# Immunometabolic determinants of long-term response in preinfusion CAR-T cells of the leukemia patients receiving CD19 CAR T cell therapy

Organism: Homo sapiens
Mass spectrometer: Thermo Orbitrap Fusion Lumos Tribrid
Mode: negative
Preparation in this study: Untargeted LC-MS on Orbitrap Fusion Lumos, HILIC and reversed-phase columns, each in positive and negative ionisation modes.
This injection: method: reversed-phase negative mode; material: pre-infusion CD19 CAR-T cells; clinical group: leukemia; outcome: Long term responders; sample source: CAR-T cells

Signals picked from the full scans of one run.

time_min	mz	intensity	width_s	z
8.42	484.9865	8.5e4	48	-
8.42	244.9844	8.1e4	4	-
8.42	766.5422	6.9e4	4	-
8.43	253.0836	1.9e5	3	-
8.43	583.0220	9.7e4	12	-
8.43	145.0509	8.8e4	16	-
8.44	515.0524	1.8e5	41	-
8.44	209.0033	9.2e4	10	-
8.44	627.0295	8.5e4	10	-
8.45	458.9900	1.4e5	54	-
8.45	492.9932	1.4e5	47	-
8.45	368.9800	9.1e4	10	-
8.45	609.0387	8.5e4	9	-
8.46	463.0222	2.5e5	89	-
8.46	475.0023	2.2e5	43	-
8.46	488.0240	6.5e4	4	-
8.47	519.0089	1.6e5	39	-
8.47	516.9939	1.0e5	23	-
8.47	497.0433	8.8e4	35	-
8.47	216.8540	8.6e4	3	-
8.48	454.9961	2.1e5	48	-
8.48	482.9901	1.8e5	35	-
8.48	436.9871	1.5e5	65	-
8.48	535.0407	1.2e5	23	-
8.48	537.0380	1.2e5	33	-
8.48	460.9871	1.2e5	53	-
8.48	585.0387	1.1e5	9	-
8.48	609.0188	1.0e5	12	-
8.48	477.0552	9.1e4	15	-
8.48	489.0558	6.1e4	2	-
8.49	595.0225	1.3e5	48	-
8.49	127.0152	9.2e4	6	-
8.49	129.9367	8.4e4	16	-
8.50	501.0369	2.9e5	46	-
8.50	428.9990	2.7e5	59	-
8.50	529.0314	2.5e5	57	-
8.50	513.0369	2.0e5	38	-
8.50	446.9898	1.8e5	50	-
8.50	390.9836	1.7e5	15	-
8.50	603.0089	1.4e5	32	-
8.50	581.0448	1.2e5	35	-
8.50	827.5671	1.2e5	15	-
8.50	426.9840	1.2e5	61	-
8.50	293.0038	9.4e4	39	-
8.50	520.9864	8.6e4	18	-
8.50	404.9808	8.4e4	31	-
8.51	535.0023	1.6e5	40	-
8.51	573.0191	1.5e5	48	-
8.51	525.0375	1.3e5	44	-
8.51	494.9901	1.2e5	30	-
8.51	438.9840	1.1e5	30	-
8.51	850.5618	9.2e4	9	-
8.52	475.0214	2.6e5	59	-
8.52	808.2863	2.3e5	9	-
8.52	466.9962	2.2e5	53	-
8.52	202.1272	2.2e5	5	-
8.52	567.0083	1.8e5	27	-
8.52	555.0086	1.8e5	44	-
8.52	577.0322	1.5e5	19	-
8.52	585.0189	1.5e5	39	-
8.52	531.0475	1.5e5	42	-
8.52	625.0517	1.4e5	28	-
8.52	212.9978	1.2e5	5	-
8.52	563.0539	9.5e4	31	-
8.52	456.0181	8.2e4	12	-
8.52	131.0352	8.1e4	16	-
8.53	502.9963	1.8e5	29	-
8.53	531.0091	1.8e5	56	-
8.53	533.0245	1.7e5	29	-
8.53	450.9835	1.3e5	40	-
8.53	538.9962	1.3e5	44	-
8.53	607.0225	1.3e5	29	-
8.53	583.0021	1.2e5	36	-
8.54	430.9962	2.9e5	49	-
8.54	519.0274	2.8e5	54	-
8.54	202.1163	2.5e5	18	-
8.54	826.5627	2.2e5	48	-
8.54	529.0121	2.2e5	42	-
8.54	525.0186	2.1e5	56	-
8.54	523.0219	1.9e5	53	-
8.54	579.0286	1.9e5	50	-
8.54	563.0344	1.9e5	19	-
8.54	511.0025	1.9e5	52	-
8.54	541.0316	1.5e5	43	-
8.54	539.0349	1.5e5	44	-
8.54	551.0152	1.4e5	40	-
8.54	515.0340	1.3e5	39	-
8.54	562.9957	1.2e5	37	-
8.54	613.0312	1.2e5	40	-
8.54	571.0024	1.2e5	39	-
8.54	611.0139	1.1e5	5	-
8.54	518.9898	1.1e5	31	-
8.54	507.0463	1.0e5	15	-
8.54	584.9983	1.0e5	7	-
8.54	627.0473	1.0e5	5	-
8.54	472.9865	9.9e4	37	-
8.54	555.0474	9.9e4	26	-
8.54	572.9988	9.6e4	35	-
8.54	496.9871	9.1e4	40	-
8.54	560.9988	8.9e4	31	-
